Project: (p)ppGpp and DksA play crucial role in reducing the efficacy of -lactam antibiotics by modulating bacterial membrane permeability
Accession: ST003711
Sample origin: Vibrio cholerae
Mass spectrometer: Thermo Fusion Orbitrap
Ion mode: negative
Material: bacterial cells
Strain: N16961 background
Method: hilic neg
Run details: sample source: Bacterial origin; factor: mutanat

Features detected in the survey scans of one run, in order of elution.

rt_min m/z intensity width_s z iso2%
16.74 176.936 5.0e3 48 - -
16.77 490.857 1.1e4 448 - -
16.86 98.967 4.7e4 11 - -
16.86 108.902 4.5e4 28 - -
16.89 116.972 5.4e4 21 - -
16.89 646.793 6.1e3 40 - -
16.89 352.997 5.2e3 75 - -
16.92 87.009 1.5e4 494 - -
16.95 115.040 3.7e4 18 - -
17.01 136.040 6.8e3 104 - -
17.01 241.181 6.0e3 23 - -
17.01 112.040 6.0e3 28 - -
17.01 387.276 5.8e3 9 - -
17.01 295.172 5.1e3 84 - -
17.04 110.899 2.5e4 7 - -
17.04 314.980 1.2e4 365 - -
17.04 127.015 7.1e3 229 - -
17.07 360.823 1.0e4 94 - -
17.12 338.893 6.2e3 127 - -
17.15 228.005 1.3e4 248 - -
17.15 524.771 5.0e3 63 - -
17.18 127.001 3.5e4 23 - -
17.27 116.972 5.6e4 12 - -
17.27 115.040 3.7e4 14 - -
17.27 180.088 7.1e3 143 - -
17.27 257.198 5.1e3 44 - -
17.27 183.103 4.9e3 99 - -
17.30 232.976 6.1e3 94 - -
17.30 107.025 4.8e3 35 - -
17.33 108.902 4.7e4 40 - -
17.33 317.220 5.4e3 51 - -
17.39 148.061 8.0e3 97 - -
17.41 98.967 5.1e4 39 - -
17.41 127.001 3.6e4 14 - -
17.41 83.025 2.8e4 56 - -
17.44 115.040 3.7e4 12 - -
17.44 129.056 3.6e4 97 - -
17.44 220.147 2.4e4 167 1 -
17.44 135.031 4.7e3 71 - -
17.47 134.047 4.1e4 87 - -
17.50 115.076 2.3e4 59 - -
17.50 169.087 7.5e3 38 - -
17.56 115.040 3.5e4 17 - -
17.56 185.118 1.4e4 740 - -
17.56 220.996 4.8e3 94 - -
17.56 96.960 4.8e3 218 - -
17.62 145.087 1.0e4 195 - -
17.68 116.972 5.8e4 45 - -
17.68 378.865 6.4e3 113 - -
17.68 262.955 5.5e3 116 - -
17.74 646.793 6.7e3 163 - -
17.74 173.118 6.0e3 28 - -
17.76 221.067 6.0e3 23 - -
17.85 150.948 4.8e3 71 - -
17.91 670.838 6.6e3 12 - -
17.91 86.025 6.4e3 78 - -
17.91 468.868 4.9e3 72 - -
17.91 338.776 4.9e3 28 - -
17.94 101.024 4.8e4 135 - -
17.94 115.040 4.0e4 11 1 -
17.94 180.840 6.0e3 43 - -
17.97 108.902 4.6e4 7 - -
18.00 98.967 4.9e4 38 - -
18.00 102.019 1.3e4 347 - -
18.02 381.006 5.0e3 17 - -
18.08 85.004 6.1e3 83 - -
18.08 236.971 5.3e3 99 - -
18.11 127.001 3.8e4 28 - -
18.11 115.076 2.1e4 15 - -
18.11 72.993 1.4e4 140 - -
18.11 194.956 6.1e3 129 - -
18.11 458.800 5.1e3 290 - -
18.11 390.295 4.7e3 62 - -
18.14 75.009 4.9e4 28 - -
18.14 83.025 2.5e4 36 - -
18.17 428.857 5.5e3 228 - -
18.20 108.902 4.4e4 14 - -
18.20 98.025 3.0e4 484 - -
18.20 352.945 9.3e3 385 - -
18.22 120.038 2.3e4 707 - -
18.22 336.971 5.6e3 113 - -
18.25 103.003 7.0e3 87 - -
18.28 296.901 1.2e4 567 - -
18.28 522.780 4.8e3 21 - -
18.31 330.898 6.3e3 49 - -
18.31 352.997 4.8e3 79 - -
18.34 157.087 3.5e4 299 - -
18.37 116.972 5.6e4 16 - -
18.37 98.967 4.7e4 14 - -
18.37 115.040 3.7e4 29 - -
18.40 174.992 3.5e4 70 - -
18.40 114.056 4.9e3 75 - -
18.40 143.978 4.7e3 110 - -
18.43 108.902 4.6e4 14 - -
18.43 127.001 3.7e4 16 - -
18.43 143.071 3.4e4 12 - -
18.43 240.916 9.1e3 152 - -
18.45 410.910 5.1e3 75 - -
18.48 127.076 5.7e3 115 - -
18.48 129.019 4.8e3 68 - -
18.48 400.758 4.7e3 26 - -
18.51 129.056 3.3e4 16 - -
18.51 136.941 4.8e3 122 - -
18.57 108.902 4.4e4 9 - -
18.60 75.009 4.5e4 56 - -
18.60 105.019 2.8e4 135 - -
18.60 117.019 2.2e4 448 - -
18.60 91.003 1.0e4 578 - -
18.60 117.056 9.8e3 100 - -
18.60 121.039 6.3e3 76 - -
18.60 208.994 4.8e3 26 - -
18.63 144.066 5.6e3 424 - -
18.72 392.880 2.6e4 661 - -
18.75 127.001 3.6e4 16 - -
18.75 103.040 6.9e3 133 - -
18.78 286.890 2.0e4 613 - -
18.78 230.924 7.4e3 375 - -
18.78 417.323 5.5e3 66 - -
18.81 328.901 8.9e3 204 - -
18.81 164.035 5.0e3 60 - -
18.87 116.972 5.1e4 23 - -
18.87 115.040 3.6e4 28 - -
18.87 213.150 7.2e3 48 - -
18.87 306.853 5.4e3 147 - -
18.90 269.212 2.2e4 740 - -
18.90 161.045 1.1e4 91 - -
18.90 212.989 9.0e3 62 - -
18.93 87.020 5.5e3 67 - -
18.93 143.978 4.9e3 32 - -
18.95 143.071 3.3e4 28 1 -
18.95 482.844 9.7e3 73 - -
18.95 476.882 4.7e3 32 - -
19.01 382.887 4.8e3 25 - -
19.04 115.040 3.8e4 10 1 -
19.04 130.051 7.3e3 181 - -
19.07 85.029 4.7e3 208 - -
19.10 116.972 5.4e4 19 - -
19.10 98.967 5.1e4 69 - -
19.10 408.912 1.4e4 478 - -
19.10 163.040 6.0e3 49 - -
19.10 492.855 5.5e3 93 - -
19.10 518.699 4.7e3 32 - -
19.13 310.935 2.4e4 609 - -
19.16 384.867 1.4e4 625 - -
19.19 134.047 4.0e4 83 - -
19.19 176.843 1.1e4 134 - -
19.19 229.002 9.6e3 85 - -
19.19 159.103 8.8e3 42 - -
19.19 588.835 7.4e3 186 - -
19.22 115.040 3.7e4 53 - -
19.22 148.973 4.8e3 83 - -
19.25 244.961 9.0e3 95 - -
19.25 137.024 8.6e3 293 - -
19.25 458.910 5.0e3 37 - -
19.28 129.056 3.5e4 11 - -
19.28 127.040 6.7e3 149 - -
19.28 183.103 4.7e3 70 - -
19.28 224.790 4.7e3 11 - -
19.30 160.911 2.9e4 58 - -
19.30 270.208 5.2e3 12 - -
19.33 124.040 1.5e4 293 - -
19.33 97.041 1.0e4 34 - -
19.36 167.877 1.9e4 245 - -
19.36 114.020 1.4e4 300 - -
19.36 202.960 7.8e3 49 - -
19.36 178.840 7.7e3 126 - -
19.36 112.004 5.0e3 16 - -
19.39 309.175 1.9e4 7 - -
19.39 264.961 1.4e4 269 - -
19.39 125.035 1.1e4 51 - -
19.39 421.227 1.0e4 7 - -
19.39 395.130 9.4e3 7 - -
19.39 110.025 8.3e3 76 - -
19.39 295.228 7.9e3 12 - -
19.39 353.201 7.9e3 7 - -
19.39 436.871 6.8e3 90 - -
19.42 158.912 2.9e4 91 - -
19.42 297.244 2.0e4 16 1 -
19.42 409.146 1.8e4 9 - -
19.42 299.259 9.9e3 12 - -
19.42 271.228 9.1e3 14 - -
19.42 362.938 8.0e3 309 - -
19.42 114.936 5.8e3 25 - -
19.42 151.051 5.5e3 107 - -
19.45 241.217 4.0e4 9 1 -
19.45 83.025 3.7e4 92 - -
19.45 293.180 3.6e4 7 - -
19.45 267.233 1.8e4 11 - -
19.45 423.162 1.3e4 9 - -
19.45 323.169 1.0e4 7 - -
19.45 84.009 9.8e3 44 - -
19.45 100.004 9.0e3 101 - -
19.45 337.206 8.4e3 7 - -
19.45 662.767 5.3e3 37 - -
19.48 269.249 4.7e4 11 - -
19.48 134.894 3.4e4 58 - -
19.48 220.971 3.3e4 468 - -
19.48 95.025 1.0e4 332 - -
19.48 122.036 8.2e3 74 - -
19.51 109.041 2.5e4 55 - -
